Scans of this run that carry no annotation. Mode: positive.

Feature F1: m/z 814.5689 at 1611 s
#1 796.6833   999
#2 184.0520   213
#3 673.6701   136
#4 755.6747   87
#5 778.7224   75
#6 714.6588   61
#7 629.7869   57
#8 674.6411   45
#9 574.4599   33
#10 770.7938   30
#11 754.7253   30
#12 797.7062   25
#13 530.4313   24
#14 655.7125   23
#15 307.2603   22
#16 548.4171   22

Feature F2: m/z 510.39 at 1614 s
#1 449.3412   999
#2 492.5228   445
#3 493.5895   233
#4 450.3878   220
#5 104.0383   117
#6 451.5052   108
#7 327.4070   100
#8 184.1974   85
#9 241.1553   67
#10 454.5131   65
#11 168.0662   51
#12 502.0355   46
#13 475.5208   43
#14 393.4331   43
#15 488.0748   39
#16 169.1378   39
#17 240.0218   37
#18 239.2351   36
#19 452.9028   29
#20 491.5571   27
#21 479.1321   26
#22 474.4651   25

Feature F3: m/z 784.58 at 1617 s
#1 184.0062   999
#2 725.6118   300
#3 766.6569   261
#4 599.6799   94
#5 643.6406   75
#6 767.6430   65
#7 724.8513   58
#8 601.8871   44
#9 726.4486   37
#10 686.7657   30
#11 741.5043   29
#12 364.3440   27
#13 594.5777   26
#14 661.7877   25
#15 752.6663   25
#16 186.0730   20

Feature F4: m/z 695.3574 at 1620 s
#1 637.4693   999
#2 677.5723   433
#3 536.4570   270
#4 571.5043   223
#5 184.1111   221
#6 597.5015   219
#7 554.5852   175
#8 635.6038   162
#9 652.4441   156
#10 569.4681   155
#11 596.8096   148
#12 682.3485   128
#13 383.2827   102
#14 570.2952   87
#15 634.4798   79
#16 686.2474   76
#17 656.2742   74
#18 534.4852   73
#19 549.6503   72
#20 499.4055   67
#21 553.3990   65
#22 492.4422   65

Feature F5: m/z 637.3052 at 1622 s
#1 581.3960   999
#2 393.1487   249
#3 525.3083   127
#4 629.1429   97
#5 337.0824   88
#6 469.2503   84
#7 619.6299   76
#8 353.3430   68
#9 496.5577   46
#10 413.1913   32
#11 363.3199   28
#12 582.3287   24
#13 184.1326   21

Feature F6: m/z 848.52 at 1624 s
#1 830.6644   999
#2 392.3697   346
#3 730.6147   317
#4 707.6611   259
#5 676.6189   254
#6 798.7770   213
#7 816.7723   162
#8 812.6714   158
#9 184.0428   139
#10 341.3489   118
#11 760.6005   113
#12 688.6291   89
#13 457.3098   81
#14 814.8196   77
#15 789.6909   76
#16 780.7987   64
#17 563.6331   50
#18 689.6249   47
#19 694.6212   46
#20 663.6714   45
#21 364.3744   45
#22 794.6837   45

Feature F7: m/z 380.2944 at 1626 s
#1 268.2164   999
#2 362.2884   986
#3 363.3177   611
#4 324.3474   328
#5 321.3726   291
#6 296.2336   141
#7 320.2908   135
#8 339.3643   95
#9 282.2599   82
#10 128.1305   74
#11 336.2962   73
#12 335.2830   71
#13 372.4514   69
#14 249.2586   67
#15 371.2822   65
#16 238.2482   57
#17 325.3977   56
#18 152.1280   54
#19 269.7105   53
#20 235.2823   48
#21 363.9408   42
#22 230.1040   41

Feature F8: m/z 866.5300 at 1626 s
#1 184.0730   999
#2 341.3046   648
#3 565.4017   306
#4 439.3419   295
#5 342.3081   238
#6 343.3119   162
#7 564.3973   121
#8 563.3884   114
#9 95.0851   82
#10 175.0760   76
#11 547.3851   71
#12 163.0748   67
#13 177.0916   66
#14 205.0847   63
#15 395.3107   60
#16 155.0102   60
#17 190.2213   48
#18 113.9887   47
#19 743.2855   45
#20 850.0614   44
#21 549.2174   44
#22 794.2331   42

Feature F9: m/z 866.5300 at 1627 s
#1 848.6877   999
#2 725.6136   949
#3 341.3925   579
#4 706.5833   470
#5 565.5023   463
#6 807.6586   286
#7 688.6176   279
#8 579.5352   233
#9 681.7436   230
#10 720.4744   205
#11 439.4054   194
#12 535.5027   174
#13 832.6233   174
#14 814.6439   171
#15 342.3939   166
#16 705.5975   164
#17 564.5522   159
#18 834.6791   155
#19 830.7585   151
#20 683.6462   136
#21 724.6064   127
#22 534.5341   123

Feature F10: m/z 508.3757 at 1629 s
#1 240.1474   999
#2 181.0456   496
#3 490.4768   307
#4 184.0816   277
#5 307.2288   133
#6 491.4118   128
#7 448.3407   117
#8 449.4490   98
#9 445.4349   80
#10 104.1226   76
#11 124.8792   59
#12 421.3601   57
#13 450.5116   54
#14 461.8058   52
#15 241.1639   49
#16 497.4972   42
#17 463.5551   37
#18 241.9841   35
#19 271.2434   30
#20 477.8436   30
#21 499.3390   29
#22 422.2478   28

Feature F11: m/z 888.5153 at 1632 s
#1 870.7369   999
#2 770.6204   438
#3 747.5558   341
#4 703.7036   236
#5 852.7588   181
#6 854.7469   166
#7 728.6718   144
#8 425.4273   123
#9 643.7482   120
#10 752.5763   114
#11 625.5839   105
#12 828.6469   104
#13 829.7049   104
#14 742.6371   101
#15 784.6580   93
#16 870.0580   92
#17 856.7648   91
#18 729.7899   90
#19 611.4915   86
#20 698.6874   80
#21 710.6738   79
#22 629.6652   76

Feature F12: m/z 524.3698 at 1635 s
#1 506.4666   999
#2 183.9861   235
#3 382.4161   174
#4 507.3730   45
#5 201.1478   31

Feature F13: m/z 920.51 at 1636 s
#1 902.5477   999
#2 425.4571   886
#3 505.5051   588
#4 341.3586   586
#5 779.5391   471
#6 559.5504   369
#7 884.5109   301
#8 628.5214   276
#9 861.7307   272
#10 848.6459   229
#11 886.7464   219
#12 467.5380   207
#13 735.8137   197
#14 888.6007   160
#15 846.6656   149
#16 796.6129   149
#17 439.4572   143
#18 640.6141   129
#19 565.9315   127
#20 735.0356   126
#21 860.8572   124
#22 497.5391   120

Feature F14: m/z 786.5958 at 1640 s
#1 183.9882   999
#2 769.6705   661
#3 311.2875   635
#4 768.5818   574
#5 645.5568   470
#6 627.5980   162
#7 601.6382   110
#8 750.6968   80
#9 725.6359   59
#10 743.6683   48
#11 727.6578   48
#12 443.4120   38
#13 742.5812   36
#14 726.5887   34
#15 362.3945   34
#16 364.3479   33
#17 185.0435   30
#18 728.6111   29
#19 355.3392   28
#20 487.3942   28
#21 707.6021   26
#22 603.7285   22

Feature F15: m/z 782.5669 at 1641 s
#1 184.0525   999
#2 723.6808   690
#3 764.6917   196
#4 765.7252   161
#5 599.7195   127
#6 641.6748   80
#7 722.7139   48
#8 681.7767   44
#9 724.6691   43
#10 311.3080   34
#11 597.8024   32
#12 512.4948   28
#13 696.4370   27
#14 750.6774   24
#15 526.6016   24
#16 659.4647   22
#17 746.6796   21
#18 697.5518   20

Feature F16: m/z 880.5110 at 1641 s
#1 184.0732   999
#2 341.3042   229
#3 697.5043   158
#4 173.0806   155
#5 439.3406   111
#6 507.3670   104
#7 395.3133   73
#8 129.0544   42
#9 139.0749   39
#10 185.0761   39
#11 821.4961   38
#12 310.3106   35
#13 99.0435   35
#14 294.3194   33
#15 739.4908   30
#16 305.9818   27
#17 790.9672   26
#18 848.8903   25
#19 134.8320   25
#20 579.4117   24
#21 637.6076   23
#22 158.1124   23

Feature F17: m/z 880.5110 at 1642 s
#1 862.6157   999
#2 821.6902   611
#3 739.6088   511
#4 341.3596   401
#5 844.5662   400
#6 392.3724   380
#7 439.4404   318
#8 507.4728   231
#9 695.6270   161
#10 848.7089   153
#11 612.4153   136
#12 793.6915   126
#13 837.6584   117
#14 720.5869   115
#15 846.6544   106
#16 580.3973   95
#17 820.8455   92
#18 662.5262   91
#19 648.5842   90
#20 498.2806   86
#21 564.5332   83
#22 579.5949   83

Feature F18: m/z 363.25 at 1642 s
#1 266.2839   999
#2 149.0233   785
#3 133.0843   76
#4 95.0843   70
#5 287.9974   67
#6 251.0481   64
#7 330.6765   63
#8 241.8071   62
#9 169.1605   61
#10 180.9200   56
#11 181.0519   55
#12 278.0511   53

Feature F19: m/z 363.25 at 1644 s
#1 247.1288   999
#2 345.3840   619
#3 99.1374   383
#4 149.0581   256
#5 346.3719   253
#6 309.2884   216
#7 265.2010   178
#8 363.2525   137
#9 335.3167   117
#10 285.2596   79
#11 210.1591   79
#12 237.2616   77
#13 231.2224   75
#14 239.2169   68
#15 280.8961   64
#16 133.0441   59
#17 217.1564   57
#18 318.9371   55
#19 321.1211   46
#20 253.2620   45
#21 189.1906   44
#22 289.3587   42

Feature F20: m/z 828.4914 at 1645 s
#1 810.7155   999
#2 792.7340   340
#3 687.6273   297
#4 776.6997   257
#5 769.7870   255
#6 184.0805   157
#7 439.3915   141
#8 794.6178   108
#9 669.6262   103
#10 656.6224   88
#11 811.6880   83
#12 643.7147   77
#13 341.3989   76
#14 756.7354   75
#15 726.7869   61
#16 730.6584   59
#17 769.0480   56
#18 390.4517   55
#19 651.7286   46
#20 793.6656   46
#21 785.6542   43
#22 531.6336   36

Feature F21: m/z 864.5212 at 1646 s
#1 341.3047   999
#2 184.0732   811
#3 563.3937   642
#4 248.1279   381
#5 205.0859   204
#6 439.3414   183
#7 395.3150   176
#8 545.3836   162
#9 155.0102   148
#10 533.3838   139
#11 177.0911   137
#12 163.0754   129
#13 310.3103   116
#14 159.0806   93
#15 95.0854   90
#16 267.2689   72
#17 449.3626   69
#18 577.4095   69
#19 149.0601   65
#20 219.1013   63
#21 175.0753   62
#22 477.3577   61

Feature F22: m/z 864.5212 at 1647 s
#1 846.6017   999
#2 704.5078   946
#3 723.6111   798
#4 341.3441   776
#5 563.5151   668
#6 533.4898   570
#7 686.5361   499
#8 464.3933   475
#9 577.5373   409
#10 439.3841   332
#11 571.5320   311
#12 830.6198   247
#13 545.4433   237
#14 656.5270   236
#15 674.5263   228
#16 668.5352   187
#17 828.5963   171
#18 559.4916   166
#19 682.4586   150
#20 477.4351   149
#21 705.6910   142
#22 748.6624   140

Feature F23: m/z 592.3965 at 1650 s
#1 201.1120   999
#2 184.0732   290
#3 392.2924   248
#4 127.0753   119
#5 294.3152   96
#6 451.3402   38
#7 201.0766   35
#8 104.1064   26
#9 109.0645   23

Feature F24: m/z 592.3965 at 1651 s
#1 392.3771   999
#2 574.4718   249
#3 466.4294   108
#4 201.1061   80
#5 451.4668   56
#6 184.0398   37
#7 575.5638   24

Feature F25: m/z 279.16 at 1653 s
#1 205.0369   999
#2 261.2932   309
#3 149.1149   252
#4 209.2024   68
#5 262.2082   51
#6 157.1508   51
#7 137.1532   34
#8 167.1158   33
#9 237.2225   32
#10 178.9912   28
#11 109.0956   28
#12 203.1842   26
#13 219.0290   21
#14 197.2278   20

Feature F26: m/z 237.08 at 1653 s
#1 195.0360   999
#2 116.9680   477
#3 237.0835   108
#4 134.9784   58

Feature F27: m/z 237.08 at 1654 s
#1 195.0533   999
#2 219.2703   357
#3 220.1236   142
#4 177.0442   46
#5 179.1294   36
#6 134.9542   29
#7 95.0030   28
#8 123.1065   22

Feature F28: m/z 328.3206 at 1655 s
#1 328.3211   999
#2 311.2944   929
#3 310.3104   298
#4 95.0853   105
#5 109.1010   85
#6 97.1010   68
#7 267.2682   52
#8 123.1168   50
#9 111.1168   36
#10 137.1325   23

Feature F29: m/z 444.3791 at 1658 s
#1 429.2119   999
#2 426.5156   897
#3 427.4507   743
#4 361.8883   546
#5 384.2836   275
#6 378.7025   240
#7 342.3729   235
#8 375.3329   184
#9 177.1641   168
#10 270.2887   168
#11 357.2193   160
#12 300.2261   156
#13 421.7771   156
#14 188.2209   144
#15 302.6729   138
#16 289.1090   138
#17 403.3944   131
#18 391.2045   120
#19 130.9784   103
#20 399.3591   97
#21 323.3752   92
#22 281.2856   89

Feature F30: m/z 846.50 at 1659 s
#1 828.7024   999
#2 705.7110   351
#3 390.3388   294
#4 810.8610   196
#5 184.0174   193
#6 812.7820   189
#7 341.3691   119
#8 661.7224   119
#9 687.7216   112
#10 787.7151   100
#11 758.6713   97
#12 728.6712   94
#13 740.7467   91
#14 690.5342   88
#15 756.7906   87
#16 439.5095   86
#17 786.7352   79
#18 569.5776   70
#19 674.6409   68
#20 792.7256   60
#21 614.5441   58
#22 796.6776   53

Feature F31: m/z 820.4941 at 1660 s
#1 802.6121   999
#2 364.2689   582
#3 679.5730   262
#4 761.5550   184
#5 784.7188   131
#6 184.0026   115
#7 457.3610   94
#8 635.5215   89
#9 602.5577   74
#10 777.4614   71
#11 390.2842   66
#12 431.2824   64
#13 696.6609   59
#14 803.6449   56
#15 558.5699   54
#16 716.6566   51
#17 297.0978   50
#18 536.4414   48
#19 788.6696   47
#20 697.7118   43
#21 239.1782   39
#22 786.6689   38

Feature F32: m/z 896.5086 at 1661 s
#1 439.4208   999
#2 755.6645   548
#3 878.6445   498
#4 837.7389   439
#5 341.4087   329
#6 580.4877   181
#7 485.4829   159
#8 595.5051   155
#9 724.5102   154
#10 736.5800   146
#11 836.7472   143
#12 860.6902   137
#13 718.6033   135
#14 451.5084   116
#15 864.7667   109
#16 598.4399   106
#17 562.5165   101
#18 609.6202   94
#19 809.6584   71
#20 796.5026   66
#21 453.4852   54
#22 706.5658   53

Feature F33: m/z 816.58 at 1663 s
#1 798.6631   999
#2 675.5261   126
#3 183.9946   109
#4 757.5779   84
#5 780.5735   58
#6 631.7117   42
#7 716.5841   40
#8 576.4460   34
#9 756.7000   22

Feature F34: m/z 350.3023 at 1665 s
#1 333.2457   999
#2 332.3815   548
#3 305.3572   321
#4 322.3722   102
#5 301.7321   92
#6 291.2219   54
#7 161.8346   48
#8 239.2913   45
#9 222.2195   39
#10 161.1400   37
#11 211.1148   36
#12 323.0252   30
#13 334.3280   29
#14 196.0561   22
#15 114.0064   20

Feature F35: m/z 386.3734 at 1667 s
#1 368.3948   999
#2 297.2794   306
#3 326.3108   293
#4 369.3237   273
#5 367.7347   230
#6 256.1294   154
#7 328.3202   149
#8 327.1426   136
#9 341.1971   133
#10 246.2341   124
#11 236.2404   122
#12 343.0971   109
#13 191.1292   105
#14 285.1084   103
#15 350.3370   98
#16 241.2360   92
#17 136.0369   89
#18 260.1539   83
#19 310.3337   79
#20 316.3721   77
#21 152.0216   74
#22 344.1062   70

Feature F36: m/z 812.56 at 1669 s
#1 794.6562   999
#2 671.6777   365
#3 183.9960   322
#4 753.6130   263
#5 776.6648   210
#6 627.6888   134
#7 752.6304   80
#8 572.4758   77
#9 653.6910   49
#10 795.5303   39
#11 629.7195   37
#12 364.3984   32
#13 779.7380   31
#14 712.5568   30
#15 778.6937   29
#16 544.3185   28
#17 793.6966   27
#18 780.7714   27
#19 480.4629   26
#20 751.5345   25
#21 760.7297   25
#22 768.6431   24

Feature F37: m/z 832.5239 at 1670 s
#1 814.6413   999
#2 691.6548   883
#3 796.6686   225
#4 673.6470   215
#5 773.7214   173
#6 341.3304   102
#7 184.0434   99
#8 655.6719   87
#9 702.5620   65
#10 798.7704   65
#11 771.6186   59
#12 392.4803   53
#13 753.7164   50
#14 676.6244   45
#15 778.6326   43
#16 647.6281   38
#17 692.7224   37
#18 561.6384   34
#19 744.5475   29
#20 690.7441   29
#21 780.7390   28
#22 789.6776   28

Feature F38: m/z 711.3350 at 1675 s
#1 184.1078   999
#2 693.5505   558
#3 651.4491   383
#4 652.7769   275
#5 667.3472   267
#6 184.9123   260
#7 650.6579   195
#8 668.3774   173
#9 678.3397   166
#10 653.6584   157
#11 606.5588   144
#12 684.7172   143
#13 581.8450   129
#14 633.5442   112
#15 694.6354   110
#16 682.8060   107
#17 661.4677   106
#18 665.4762   105
#19 588.5541   104
#20 624.4450   102
#21 533.5074   101
#22 630.8711   100

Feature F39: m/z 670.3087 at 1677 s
#1 653.3637   999
#2 652.6921   157
#3 611.4541   70
#4 627.4409   38
#5 653.9889   28
#6 529.5054   28
#7 184.0723   22
#8 392.3411   22

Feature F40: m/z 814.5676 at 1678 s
#1 796.7186   999
#2 673.6961   371
#3 184.0501   298
#4 714.6328   271
#5 778.7205   180
#6 674.6312   155
#7 574.4520   151
#8 755.6886   141
#9 795.8271   125
#10 629.7386   125
#11 770.7484   76
#12 754.6771   66
#13 591.5775   66
#14 655.6969   34
#15 797.7022   31
#16 672.8971   26
#17 390.3352   24
#18 771.6830   23
#19 656.6546   21

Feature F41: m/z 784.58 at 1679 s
#1 184.0252   999
#2 725.7304   345
#3 766.7251   204
#4 599.6760   108
#5 724.6624   54
#6 601.6818   43
#7 643.7335   43
#8 752.6208   37
#9 661.5596   34
#10 748.5834   33
#11 185.0521   30
#12 741.5333   21

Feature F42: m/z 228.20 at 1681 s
#1 211.1740   999
#2 193.0815   762
#3 175.1516   297
#4 210.2455   111
#5 95.1272   40
#6 129.1085   33
#7 111.0977   30
#8 168.2058   29
#9 155.0571   24
#10 175.8239   23
#11 186.0475   23
#12 133.0967   21

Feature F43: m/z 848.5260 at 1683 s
#1 830.6442   999
#2 392.3441   879
#3 730.5967   389
#4 707.6147   363
#5 798.7372   297
#6 676.5969   211
#7 816.7087   208
#8 812.6484   199
#9 457.3190   147
#10 341.3431   125
#11 184.0739   124
#12 688.6122   97
#13 814.6920   83
#14 294.3150   81
#15 789.6406   79
#16 689.7303   75
#17 780.7653   73
#18 580.3485   73
#19 297.1938   72
#20 564.5186   62
#21 704.6199   62
#22 364.4095   60

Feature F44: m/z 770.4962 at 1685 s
#1 184.0731   999
#2 407.2425   339
#3 266.2841   215
#4 364.2608   102
#5 315.1946   82
#6 289.1792   80
#7 129.0546   78
#8 217.1225   76
#9 389.2322   75
#10 297.1842   67
#11 333.2053   61
#12 171.0654   55
#13 235.1693   37
#14 199.1118   30
#15 284.2953   28
#16 115.0385   26
#17 124.9997   26
#18 185.0759   24
#19 173.0805   22
#20 217.1593   22
#21 189.1280   21
#22 269.1900   20

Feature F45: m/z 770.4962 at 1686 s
#1 407.3127   999
#2 752.6490   979
#3 364.3695   479
#4 629.6776   391
#5 734.6476   282
#6 389.4046   164
#7 184.0945   111
#8 266.2281   59
#9 438.3235   58
#10 711.6976   58
#11 530.4562   58
#12 720.6442   50
#13 628.8146   37
#14 585.6141   35
#15 363.7401   31
#16 753.8232   30
#17 315.2688   28
#18 289.2669   27
#19 727.6356   22

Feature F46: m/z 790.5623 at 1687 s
#1 772.7117   999
#2 605.7139   461
#3 184.0457   232
#4 649.7349   60
#5 754.7891   41
#6 690.7601   40
#7 773.7267   33
#8 747.6920   28
#9 731.6496   26
#10 550.5172   22

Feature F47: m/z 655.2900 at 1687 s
#1 543.1581   999
#2 599.2211   846
#3 411.0604   417
#4 542.1599   267
#5 410.0663   259
#6 331.0931   186
#7 330.0995   157
#8 99.0260   153
#9 409.0630   152
#10 354.9964   151
#11 147.1169   148
#12 655.2848   137
#13 487.0954   136
#14 598.2230   124
#15 101.0219   109
#16 354.0038   102
#17 329.0960   86
#18 353.0012   84
#19 486.0924   69
#20 100.0296   59
#21 175.0155   52
#22 197.0042   45

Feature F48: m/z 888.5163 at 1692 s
#1 184.0732   999
#2 341.3049   260
#3 425.3259   136
#4 629.4409   61
#5 310.3108   46
#6 187.1107   35
#7 705.5110   33
#8 131.0851   30
#9 383.3132   29
#10 124.9995   28
#11 143.0853   27
#12 91.0536   27
#13 129.0705   27
#14 107.0490   27
#15 611.4385   27
#16 159.0654   24
#17 145.1011   23
#18 173.0957   23
#19 117.0696   23
#20 215.1074   22
#21 155.0092   22
#22 599.4325   22

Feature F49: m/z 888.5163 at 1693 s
#1 870.6682   999
#2 747.7196   410
#3 341.3594   226
#4 599.4991   183
#5 425.4432   170
#6 643.6624   152
#7 734.5493   152
#8 852.7285   137
#9 722.6254   135
#10 752.6580   125
#11 629.6509   115
#12 703.7122   111
#13 637.5847   87
#14 770.6354   80
#15 829.7706   79
#16 545.6462   74
#17 748.6208   71
#18 656.6345   71
#19 729.6483   66
#20 685.7269   62
#21 505.5502   59
#22 670.4403   59

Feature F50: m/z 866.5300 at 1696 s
#1 848.5894   999
#2 725.6851   466
#3 807.6838   348
#4 535.4613   300
#5 681.6957   280
#6 341.4194   240
#7 832.6946   212
#8 706.5664   208
#9 705.5971   205
#10 534.4677   175
#11 573.6248   164
#12 439.5365   157
#13 834.6403   154
#14 579.5390   150
#15 676.5530   139
#16 696.6416   137
#17 658.4376   135
#18 481.5543   120
#19 670.5925   119
#20 748.6567   118
#21 830.6557   114
#22 547.5135   112

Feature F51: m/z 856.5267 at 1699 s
#1 838.6376   999
#2 715.6072   353
#3 820.6069   274
#4 697.6589   247
#5 639.5930   174
#6 822.7845   173
#7 657.6913   166
#8 797.8024   131
#9 679.6794   103
#10 813.7741   89
#11 184.1060   78
#12 810.6405   64
#13 762.6816   53
#14 804.6960   48
#15 802.6893   48
#16 795.1817   40
#17 839.5843   38
#18 797.0215   38
#19 681.8153   35
#20 744.6152   33
#21 784.7377   33
#22 716.5812   32

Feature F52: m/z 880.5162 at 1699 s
#1 184.0731   999
#2 341.3043   262
#3 173.0807   253
#4 697.5031   227
#5 439.3425   179
#6 507.3668   175
#7 821.4942   167
#8 392.2896   116
#9 129.0542   79
#10 395.3185   70
#11 739.5137   67
#12 294.3147   53
#13 185.0806   52
#14 201.0771   44
#15 99.0432   44
#16 310.3092   44
#17 139.0755   44
#18 793.4592   42
#19 785.6645   36
#20 843.7900   36
#21 597.1281   32
#22 359.7052   31

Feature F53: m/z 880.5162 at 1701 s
#1 862.6932   999
#2 821.7246   542
#3 392.4115   419
#4 439.4016   381
#5 844.7430   350
#6 507.4786   314
#7 739.7816   254
#8 341.4155   243
#9 837.7571   153
#10 848.7119   137
#11 793.6783   106
#12 521.5004   105
#13 489.4016   101
#14 720.6762   93
#15 612.5596   87
#16 593.5617   80
#17 636.5201   80
#18 846.7117   78
#19 695.6573   75
#20 623.6494   72
#21 294.3139   71
#22 820.8412   70

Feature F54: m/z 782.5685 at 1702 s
#1 183.9778   999
#2 723.6274   861
#3 764.5903   199
#4 599.5587   156
#5 641.6454   92
#6 724.6216   59
#7 628.9341   45
#8 516.3450   45
#9 722.8138   44
#10 658.7806   42
#11 746.8277   32
#12 721.7358   30
#13 391.3111   26
#14 659.6934   24
#15 684.6699   24
#16 597.4739   22
#17 720.9539   22
#18 747.6777   20
#19 512.3746   20

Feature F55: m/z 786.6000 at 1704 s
#1 184.0270   999
#2 768.6548   352
#3 645.6246   156
#4 601.6654   86
#5 727.5558   41
#6 184.8963   40
#7 750.7438   39
#8 627.5849   37
#9 362.3235   31
#10 423.3518   29
#11 752.4006   28
#12 728.6491   28
#13 688.5856   26
#14 777.8287   25
#15 726.5980   25
#16 546.4879   24
#17 769.9863   22

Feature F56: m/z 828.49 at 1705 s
#1 810.6415   999
#2 769.5523   755
#3 687.6310   494
#4 792.6615   317
#5 656.5684   162
#6 669.6475   153
#7 643.7017   146
#8 184.0548   110
#9 784.8043   97
#10 796.7053   93
#11 645.6243   88
#12 728.6521   79
#13 785.6321   78
#14 751.6299   72
#15 390.4698   63
#16 684.3869   62
#17 618.5697   59
#18 778.6790   56
#19 811.7146   53
#20 651.5883   49
#21 686.8562   47
#22 668.6048   45

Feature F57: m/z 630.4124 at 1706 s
#1 392.3614   999
#2 239.1042   167
#3 489.5829   109
#4 612.4888   99

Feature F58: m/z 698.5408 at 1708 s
#1 681.6528   999
#2 311.3422   574
#3 653.4089   357
#4 680.6893   120
#5 557.5018   91
#6 654.2350   84
#7 638.6676   42
#8 637.8869   41
#9 667.3875   30
#10 443.5234   26
#11 184.1158   25
#12 690.2783   23

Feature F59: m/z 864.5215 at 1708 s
#1 341.3049   999
#2 184.0733   420
#3 563.3937   405
#4 395.3155   307
#5 248.1282   224
#6 163.0754   210
#7 533.3839   190
#8 205.0859   165
#9 545.3834   160
#10 155.0104   138
#11 121.0648   121
#12 177.0910   115
#13 310.3102   112
#14 439.3421   104
#15 149.0597   92
#16 159.0805   92
#17 267.2682   86
#18 187.0752   85
#19 219.1018   81
#20 571.3990   78
#21 279.1222   73
#22 95.0853   70

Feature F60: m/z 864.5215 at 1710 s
#1 846.5778   999
#2 723.5670   773
#3 533.4482   741
#4 704.4566   712
#5 341.3091   591
#6 571.4536   479
#7 577.5007   371
#8 686.4727   371
#9 563.4855   343
#10 464.3461   337
#11 656.5244   327
#12 668.5009   325
#13 545.4179   287
#14 439.3657   255
#15 559.5209   251
#16 674.5241   245
#17 694.5228   220
#18 718.5284   176
#19 830.6450   147
#20 705.6248   137
#21 675.4724   128
#22 551.5471   116

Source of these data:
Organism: Papio anubis
Mass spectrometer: LTQ Orbitrap Velos (Thermo Scientific)
Material: fetal cardiac tissue
Project: MetaboLights MTBLS426 - GNPS Sexual dimorphism in the fetal cardiac response to maternal nutrient restriction.
